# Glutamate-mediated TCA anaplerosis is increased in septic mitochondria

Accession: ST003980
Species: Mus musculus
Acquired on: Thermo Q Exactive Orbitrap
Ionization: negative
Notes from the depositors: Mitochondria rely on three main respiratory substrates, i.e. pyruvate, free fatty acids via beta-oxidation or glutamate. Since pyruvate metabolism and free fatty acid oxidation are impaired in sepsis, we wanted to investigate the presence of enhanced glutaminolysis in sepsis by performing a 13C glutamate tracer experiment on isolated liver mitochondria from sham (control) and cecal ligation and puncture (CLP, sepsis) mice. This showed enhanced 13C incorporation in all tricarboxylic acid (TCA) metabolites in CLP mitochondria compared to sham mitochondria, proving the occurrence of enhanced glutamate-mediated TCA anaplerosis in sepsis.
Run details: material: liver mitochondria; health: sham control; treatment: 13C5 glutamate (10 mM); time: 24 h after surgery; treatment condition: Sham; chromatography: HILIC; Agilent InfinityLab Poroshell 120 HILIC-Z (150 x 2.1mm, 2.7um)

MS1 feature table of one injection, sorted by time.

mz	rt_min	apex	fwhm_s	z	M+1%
141.017	2.16	3.1e6	14	-	-
148.044	2.16	6.1e5	23	-	-
249.979	2.16	3.6e5	94	-	-
232.976	2.16	2.5e5	109	-	-
205.066	2.16	2.3e5	29	-	-
114.056	2.20	6.4e5	112	-	-
208.060	2.21	4.2e5	10	-	-
258.147	2.22	3.4e5	38	1	13
244.131	2.23	4.0e5	36	-	-
75.009	2.24	9.3e5	145	-	-
89.025	2.25	6.8e5	103	-	-
87.009	2.25	3.9e5	116	-	-
219.081	2.25	3.2e5	29	-	-
141.017	2.26	3.3e6	18	-	-
208.061	2.28	4.1e5	12	-	-
208.071	2.28	2.9e5	7	-	-
159.103	2.31	1.3e6	130	-	-
130.088	2.34	2.9e6	9	-	-
208.061	2.34	4.1e5	14	-	-
115.040	2.35	4.4e5	134	-	-
173.093	2.43	5.0e5	33	-	-
208.071	2.44	2.9e5	15	-	-
251.104	2.45	2.3e5	38	-	-
122.025	2.49	7.7e5	113	-	-
472.205	2.49	2.0e5	36	1	25
127.015	2.50	1.0e6	116	-	-
121.030	2.50	9.4e5	66	-	-
148.041	2.50	9.3e5	60	-	-
208.060	2.51	4.3e5	12	-	-
141.017	2.58	3.6e6	7	-	-
141.017	2.61	3.4e6	2	-	-
208.071	2.62	2.9e5	10	-	-
208.061	2.66	3.2e5	23	-	-
180.067	2.69	1.4e6	42	-	-
131.091	2.69	8.2e5	35	-	-
208.071	2.73	2.7e5	9	-	-
452.136	2.77	5.9e5	19	-	-
208.061	2.79	3.3e5	5	-	-
243.063	2.79	2.8e5	17	-	-
79.957	2.82	3.4e5	11	-	-
187.109	2.89	1.6e6	15	1	8
208.071	2.89	2.5e5	15	-	-
141.017	2.90	3.3e6	12	-	-
208.060	2.91	2.7e5	21	-	-
221.025	2.92	1.1e6	26	-	-
173.093	2.93	3.6e5	14	1	8
217.120	2.94	1.4e6	16	1	9
79.957	2.98	3.1e5	7	-	-
244.131	3.06	3.6e5	15	1	11
141.017	3.08	4.2e6	15	-	-
79.957	3.08	3.1e5	6	-	-
208.071	3.08	2.4e5	7	-	-
203.104	3.08	2.1e5	12	1	11
121.030	3.09	9.4e5	46	-	-
219.081	3.23	3.5e5	11	-	-
79.957	3.23	3.1e5	10	-	-
208.071	3.26	2.2e5	10	-	-
112.052	3.30	4.7e5	2	-	-
208.061	3.30	2.8e5	23	-	-
201.026	3.32	3.6e5	112	-	-
141.017	3.40	4.2e6	13	-	-
208.071	3.41	2.6e5	11	-	-
99.009	3.41	2.6e5	10	-	-
208.061	3.43	2.9e5	27	-	-
79.957	3.45	3.1e5	15	-	-
235.076	3.45	2.5e5	19	1	10
99.009	3.46	2.2e5	3	-	-
141.017	3.49	4.2e6	2	1	5
217.004	3.51	1.1e6	103	-	-
214.182	3.54	2.2e5	118	1	17
141.017	3.57	4.5e6	5	-	-
127.002	3.57	8.2e5	45	1	4
116.929	3.57	2.3e5	78	-	-
156.103	3.62	9.6e5	117	-	-
94.030	3.62	7.5e5	126	-	-
244.131	3.62	6.7e5	8	1	11
162.020	3.62	3.6e5	121	1	9
262.167	3.62	2.2e5	76	-	-
141.017	3.63	4.0e6	7	-	-
209.070	3.63	2.8e6	4	1	7
156.013	3.63	7.4e5	116	-	-
174.114	3.64	2.0e5	108	-	-
372.072	3.65	2.6e5	25	1	12
79.957	3.66	1.5e6	3	-	-
140.108	3.66	7.6e5	112	-	-
209.063	3.67	2.4e6	23	-	-
550.182	3.67	9.7e5	10	1	25
148.041	3.67	9.6e5	51	-	-
276.053	3.67	5.0e5	21	1	11
290.069	3.68	2.6e6	33	-	-
79.957	3.71	4.5e6	3	-	-
102.976	3.71	1.8e6	11	-	-
114.056	3.71	5.4e5	2	-	-
207.193	3.71	2.4e5	3	-	-
208.060	3.72	3.2e6	8	-	-
127.015	3.73	6.0e5	4	-	-
134.047	3.73	4.5e5	3	-	-
93.973	3.75	2.8e5	6	-	-
439.120	3.76	4.2e6	37	-	-
140.108	3.77	7.3e5	6	-	-
